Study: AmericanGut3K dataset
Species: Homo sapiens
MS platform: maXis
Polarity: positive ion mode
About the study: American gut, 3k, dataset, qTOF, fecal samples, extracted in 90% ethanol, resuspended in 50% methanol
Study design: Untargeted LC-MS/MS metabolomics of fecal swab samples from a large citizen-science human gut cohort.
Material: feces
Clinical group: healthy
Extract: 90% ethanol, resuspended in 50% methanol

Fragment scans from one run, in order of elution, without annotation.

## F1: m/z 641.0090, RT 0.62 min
599.1910	100
565.9843	69
388.0679	54
312.8502	48
83.0227	46
216.0585	46
398.0594	43
338.9489	36
346.8813	36
208.9209	34
604.8121	34
212.9131	33
613.0724	33
393.9647	31
455.9835	31
535.9453	31
539.6016	31
521.9878	30
602.0293	30
243.9489	27
331.9495	27
546.0103	27
269.9332	24
461.4263	24
620.8496	24

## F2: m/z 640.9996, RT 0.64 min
641.0038	100
495.2752	49
313.1206	47
630.9988	47
393.9760	37
204.9708	36
306.9169	35
601.9800	35
456.9608	32
190.0018	31
364.0482	29
540.9509	29
503.0796	25
172.0682	23
412.9383	23
617.9814	23
311.9464	21
337.8716	21

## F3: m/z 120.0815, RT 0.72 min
120.0820	100
103.0536	12

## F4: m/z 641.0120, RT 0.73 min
602.0267	100
641.0085	63
204.0936	44
538.0191	40
242.8934	33
457.9882	33
517.5870	30
517.9852	30
244.9238	29
619.9400	29
382.9267	26
252.0356	25
539.9785	22
289.9397	21
598.9725	21
335.0471	20
580.5988	20
368.1149	18
389.9672	18
454.9386	18
580.9670	18
619.9790	18
438.7374	17
458.1224	17
229.9203	16
582.0087	16

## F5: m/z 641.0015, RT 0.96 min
641.0093	100
602.0276	71
433.8602	35
539.9907	30
424.8980	28
532.8248	28
463.0359	24
603.0292	24
232.9197	20
268.9277	19
559.1808	19
522.9965	18
524.5544	18
473.7463	16
329.9517	15
437.3947	15
597.9609	15

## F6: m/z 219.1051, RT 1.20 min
217.1076	100
219.1081	28
194.9429	13
128.9718	13
143.9966	12
149.0113	11
184.0975	10
103.0746	10
214.0103	8

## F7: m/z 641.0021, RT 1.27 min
602.0184	100
617.9667	47
563.4124	41
637.9648	33
385.0352	29
535.3088	29
548.3284	29
597.8203	29
619.8889	29
509.1023	27
538.9916	27
501.9906	26
451.3015	25
605.4137	24
327.0780	22
376.9419	22
579.8780	22
248.8553	21
414.1072	21
465.9413	21
518.0084	21
417.9608	20
638.9122	20
269.9332	19
393.9663	18

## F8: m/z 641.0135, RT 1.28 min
506.5340	100
301.0654	89
624.0070	89
540.0085	87
458.7453	76
205.9184	71
196.8950	68
568.8951	68
373.9510	63
221.1197	61
330.9976	61
374.9823	61
489.0388	61
306.0579	55
417.6895	55
279.9487	53
602.0012	53
232.9189	45
335.7293	45
550.9931	42

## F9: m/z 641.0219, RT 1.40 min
602.0308	100
603.0229	57
353.9576	52
323.1274	50
502.0215	50
481.5112	48
497.2147	46
127.9871	45
331.9124	41
331.9611	39
498.0099	37
602.9597	37
341.0239	36
439.0439	36
540.0008	36
274.9330	32
625.0241	32
81.0717	30
520.0038	29
562.0151	29

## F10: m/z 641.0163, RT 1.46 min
602.0425	100
526.2151	43
518.0099	39
561.6228	39
143.0719	38
270.9205	37
388.7162	35
595.0312	32
271.9343	31
497.4540	31
535.0089	30
551.9278	28
330.8543	27
582.0054	27
540.0109	25
438.9571	23
456.4874	23
476.9790	23
537.9975	23
466.8375	22
477.9771	22
519.9761	22
369.7738	21
590.0411	21
638.8190	21
601.9442	20
623.0118	20

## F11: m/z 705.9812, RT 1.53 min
644.0076	100
705.9856	39
645.0114	15
393.9713	13
603.0264	12
508.1812	11
643.9188	10
457.1783	9
602.0326	8
641.0068	8
646.0125	7
244.9267	7
336.9478	7
341.0079	7
582.0122	7
686.9923	7
487.5667	7
586.8833	7
677.0095	7
685.9917	7
445.8996	6
339.9153	6
611.1362	6
680.1880	6
292.9101	5
415.9671	5
623.0259	5
454.8719	5
537.9966	5
538.9324	5
647.0352	5

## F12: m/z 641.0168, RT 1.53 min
602.0267	100
556.3143	46
433.9279	45
455.9882	43
327.8502	39
623.0180	38
452.9471	36
617.9713	36
331.1134	35
562.0084	35
603.0071	35
482.9753	30
322.8792	26
522.0118	26
393.9688	25
397.8004	25
600.9504	25
287.9415	23
382.7944	23

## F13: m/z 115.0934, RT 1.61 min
115.0966	100
91.0582	49
79.0513	28
74.9360	23
75.0234	21

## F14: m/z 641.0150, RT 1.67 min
602.0406	100
351.9672	49
289.0088	45
637.9804	37
573.1168	36
215.1821	34
540.0030	34
286.0811	33
288.9362	32
426.8900	26
518.0358	26
641.0145	25
232.9225	24
269.9375	24
505.0089	24
619.9534	24
246.9151	23
267.9431	23
339.1230	23
373.9630	23
433.1097	23
474.9951	23
517.9886	23
275.9960	22
245.9325	20
465.9448	20
299.9813	18
599.9615	18

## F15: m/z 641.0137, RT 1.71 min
602.0194	100
166.9626	94
212.9156	70
602.0646	70
222.1112	62
135.1227	59
599.9852	59
419.1012	57
486.9442	55
517.0108	51
245.9137	49
238.0615	47
297.1003	47
485.7602	47
414.9640	42
445.0784	42
445.8713	42
521.9903	42
496.9809	40
620.4885	40
540.0011	36
598.9759	36
430.2209	34
467.1619	34
578.6830	34
354.9408	32
374.9682	32
435.9802	32
375.9443	30

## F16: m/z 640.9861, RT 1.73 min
602.0220	100
562.0231	26
518.0065	25
338.1186	24
145.1028	24
412.8886	24
473.9413	24
321.0127	21
458.1528	20
271.9492	19
491.9182	19
531.2296	19
334.9556	17
196.8580	17
325.0396	17
371.9709	17
579.6655	17
348.9524	14
540.0057	13

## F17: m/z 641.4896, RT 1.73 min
602.0165	100
161.0156	54
341.0507	50
637.7480	46
256.8847	41
432.9538	41
500.0006	41
562.0192	41
583.9761	41
351.9570	38
416.8651	38
331.1061	37
347.0085	37
568.4954	37
577.7239	37
247.9309	35
189.0502	34
83.0209	32
248.8377	32
205.0958	31
542.0185	31
390.7740	29
307.9317	28
460.0944	28
290.9311	25
610.9937	25
458.0519	24
504.7122	24

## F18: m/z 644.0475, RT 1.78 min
641.0012	100
602.0349	89
582.0178	56
256.1286	38
641.5005	37
313.0461	36
226.0000	34
498.9806	34
581.3656	33
631.0218	33
496.1693	31
231.9061	29
504.0724	29
331.0380	27
641.0510	27
352.0122	26
593.0701	26
349.1474	25
565.0658	25
587.9167	25
607.7420	24
338.7534	23
440.7955	23
642.0413	23
622.0247	22
290.0099	20
562.0245	20
606.0771	20
206.9647	19
435.9761	19
560.8696	19
579.9684	19
418.0334	18
511.2772	18

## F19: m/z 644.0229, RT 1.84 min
641.0048	100
602.0366	25
585.9398	22
617.9583	21
536.7098	20
641.4615	19
390.9310	18
606.7339	18
467.2122	16
603.0200	16
518.0008	15
141.0222	15
312.9475	15
382.9403	14
428.4893	14
199.0367	14
339.2240	14
375.9575	14
387.0037	14
453.9825	14
619.9557	14
160.9613	13
388.0697	12
391.9704	12
398.9448	12
298.9116	12
488.9401	12
523.0368	12
595.1719	12
598.9716	12
637.9424	12
587.8531	11
164.9606	11
470.9127	11
553.9603	11
579.9378	11

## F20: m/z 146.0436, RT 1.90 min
146.0428	100
133.0383	20
113.0366	20
104.0328	17
133.0163	16
84.9596	14
117.0699	14
97.9902	11
133.9817	11

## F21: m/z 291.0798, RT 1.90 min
291.0836	100
289.0897	76
195.0516	12
231.0856	11
163.0197	7
265.0969	7
203.0590	6
147.0440	5
126.9642	5
251.0929	5
232.0878	5
277.9018	4
128.9833	4
175.0710	4
196.0630	4
203.0086	4
133.0140	4
257.0157	4
221.0745	4
239.0153	4
254.9596	3
115.0094	3
274.8873	3
189.0344	3
251.0523	3
267.7862	3
204.9987	3

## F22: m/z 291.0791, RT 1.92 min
289.0894	100
291.0819	89
221.0738	12
231.0834	8
177.0499	5
115.9820	5
288.0717	5
115.0052	5
205.0399	5
194.1282	4
145.0170	4
160.9799	4
160.0464	3
230.9575	3
247.0705	3
267.0218	3
115.9611	3
181.0437	3
195.0519	3
151.0270	3
165.0895	3
248.0824	3
228.8605	3
265.0575	3
159.0397	3
208.1394	3
234.0722	3
263.9980	3
156.0424	3

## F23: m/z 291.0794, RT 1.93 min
289.0903	100
291.0805	66
231.0827	9
233.0688	8
177.0451	7
195.0532	6
232.0898	6
159.0303	5
251.0802	5
221.0713	4
225.0723	4
227.2009	4
193.9248	4
228.9555	3
267.8827	3
173.9949	3
266.9368	3
265.0134	3
111.0272	3
133.0225	3
265.0930	3
144.9956	3
192.8755	3
204.0078	3
149.0371	3
115.0052	2
203.0326	2
234.0649	2
276.8721	2
210.9836	2
247.0941	2
250.9433	2
264.9097	2

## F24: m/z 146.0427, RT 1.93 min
146.0403	100
126.0444	82
104.0368	24
133.0297	12
143.9829	12
132.0340	11
142.9822	11
142.0408	11
100.0240	9
132.9779	9
113.0364	8
141.0464	8
100.9937	7
114.9718	7
140.0364	6

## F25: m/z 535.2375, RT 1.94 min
297.0938	100
261.1330	19
298.1024	14
229.1085	5
91.0530	5
195.0574	4
337.2052	4
466.0498	4
457.2407	4
296.9840	4
152.9323	3
428.8343	3
513.0172	3
211.0297	3
118.9727	3
250.9961	3
263.0971	3
253.1093	3
427.9487	3
419.9337	3
287.9075	3
320.9204	3
260.1233	2
260.2890	2
299.0954	2
323.1845	2
209.0760	2
332.9505	2
484.0722	2
488.0545	2

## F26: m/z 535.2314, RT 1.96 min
297.0925	100
298.0945	19
299.0973	13
261.1320	10
483.2018	6
487.0289	6
349.0663	5
412.0190	5
138.0553	5
459.1395	5
492.9141	5
430.0437	5
207.0422	4
137.0941	4
288.9401	4
406.0438	4
141.0789	4
533.0357	4
278.0278	4
393.0444	4
421.1339	4
490.9949	4
508.7834	4
261.0975	3
298.9950	3
527.2117	3
330.9538	3
451.8789	3

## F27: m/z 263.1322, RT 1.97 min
261.1324	100
261.0956	8
105.9226	3
154.9416	3
146.0425	3
174.0869	3
244.9341	3
165.0788	2
149.0965	2
200.9815	2
226.9256	2

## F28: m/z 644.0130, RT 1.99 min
644.0098	100
641.5108	12
641.0129	10
385.1738	9
602.0154	8
417.0441	7
511.1819	7
517.9438	6
613.9202	6
141.0877	5
596.8746	5
601.9395	5
246.9264	5
408.1367	5
171.0106	5
256.0324	5
541.9329	4
549.1719	4
391.9736	4
407.2714	4
577.0059	4
280.9540	4
351.9620	4
478.0055	4
479.9828	4
494.8767	4
558.0051	4
637.9899	4
641.7487	4
303.0321	3
320.8603	3
618.9700	3
641.3875	3
395.0231	3
400.0603	3
538.0110	3

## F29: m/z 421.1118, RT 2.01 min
421.1096	100
140.0185	12
268.9833	9
195.0648	9
280.1161	9
344.0773	9
145.0602	8
344.9659	7
358.2091	7
331.2395	6
357.7643	6
217.9418	6
309.1037	5
303.0487	5
310.1294	5
266.8655	5
402.2344	5

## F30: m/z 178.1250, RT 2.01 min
178.1222	100
119.0512	34
158.9653	12
98.9845	8
128.9877	7
93.9769	7
142.9695	5

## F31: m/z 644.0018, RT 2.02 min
644.0101	100
640.9980	25
641.5070	10
561.9950	7
571.0532	7
641.9991	6
602.0223	6
422.9409	5
425.1949	5
133.1014	5
575.0635	4
209.0822	4
345.0345	4
354.8152	4
229.9245	3
312.8403	3
346.1162	3
501.9865	3
404.8993	3
407.1132	3
482.8326	3
461.0443	3
464.1497	3
510.3561	3
123.9837	3
424.0607	3
446.8740	3
492.7932	3
521.0142	3
553.0575	3
562.8771	3
585.1119	3
202.9033	2
450.6760	2
473.2278	2
582.7418	2

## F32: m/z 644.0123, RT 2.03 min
644.0115	100
641.0098	18
602.0330	5
233.0888	4
457.4637	4
575.4792	4
283.1359	3
305.0914	3
573.1490	3
642.5045	3
159.1173	3
485.1752	3
585.7686	3
414.7997	3
573.2045	3
311.9552	3
538.0032	3
619.1043	3
617.9816	2
265.9175	2
439.9648	2
349.9996	2
518.9697	2
583.1425	2
601.9708	2
310.2723	2
411.0759	2
458.8903	2
618.0778	2
640.9379	2
209.9279	2
309.9622	2
353.2103	2
394.9252	2
521.9275	2
641.5118	2

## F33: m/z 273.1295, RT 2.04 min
273.1299	100
217.9596	98
265.1357	98
215.0910	92
269.0174	77
219.1212	73
213.0595	65
191.0613	62
179.0213	60
255.1726	52
173.0741	48
176.9001	48
208.1274	43

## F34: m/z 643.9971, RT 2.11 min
644.0065	100
641.0054	23
602.0208	22
206.9706	8
173.1358	7
527.6194	7
640.9424	7
459.1937	6
197.1218	6
622.0277	6
212.9765	6
508.8990	6
582.0068	6
585.1183	5
602.9343	5
270.1505	5
405.0942	5
562.9030	5
193.0551	5
239.9607	5
274.9331	5
362.3414	5
542.0024	5
542.0795	5
394.8382	4
499.9895	4
562.0282	4
641.9985	4
204.9576	4
458.0805	4
227.0104	4
345.1231	4
454.9745	4
463.9221	4
502.9035	4
628.0867	3

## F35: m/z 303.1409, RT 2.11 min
303.1444	100
247.0271	11
282.9193	11
286.9226	10
171.1154	9
231.0844	8
245.0877	8
217.1110	8
270.1337	8
274.0922	8
301.1435	6
199.1529	6
113.0596	5
286.1082	5

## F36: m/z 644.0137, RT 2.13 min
644.0178	100
641.0051	53
363.0561	7
351.9629	7
641.5015	7
517.0704	6
602.0209	6
144.0740	6
441.1114	6
286.9366	6
393.9716	6
431.1732	6
641.4055	6
612.3047	5
308.0007	5
250.9762	5
298.0193	5
580.6622	5
171.1097	5
413.4983	5
590.4969	5
598.1645	5
232.9293	5
509.7601	5
582.0215	5
539.5460	4
352.0698	4
462.2215	4
188.0014	4
325.1183	4
396.1187	4
441.0799	4
642.3622	4
417.1829	4
477.9789	4
516.0837	4

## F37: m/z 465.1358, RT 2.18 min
465.1369	100
361.1514	16
133.0890	15
272.0609	10
377.8186	10
131.0087	10
305.0701	9
278.1042	8
422.1965	8
379.1611	7
405.2170	7
313.0544	7
364.2005	7
119.0854	7
145.0485	7
305.1614	6
421.6989	6
140.0698	6
358.1318	6
195.0634	6
288.8968	6
378.0384	6
328.8907	6
271.9507	5
324.1476	5
463.2096	5

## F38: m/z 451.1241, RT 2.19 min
451.1227	100
372.9850	7
113.0619	6
176.9733	6
441.2155	6
208.0578	6
396.8573	5
117.9972	5
169.0419	5
360.2590	5
398.8348	5
159.1241	4
251.0169	4
392.0793	4
449.1190	4
448.1292	4
158.1152	4
337.0666	4
359.2502	4
393.0627	4
413.1250	4
367.0224	4
331.1791	3
366.0506	3
210.0430	3
266.1008	3
269.1364	3
317.9903	3
321.9876	3
378.9680	3

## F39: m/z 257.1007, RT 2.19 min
257.1017	100
232.0174	8
187.0893	7
134.1050	6
107.0509	6

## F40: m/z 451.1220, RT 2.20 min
451.1224	100
115.0483	11
346.0974	8
206.0605	8
134.0878	8
128.9651	7
345.6787	7
195.0633	6
431.2358	6
283.1073	6
306.9609	5
309.8513	5
418.4747	5
425.8259	5
430.2542	5
376.0245	5
387.2161	5
84.9606	5
239.0840	5
369.2401	4
276.0667	4
337.0982	4
396.0743	4
449.1868	4
147.9523	4
369.1443	4
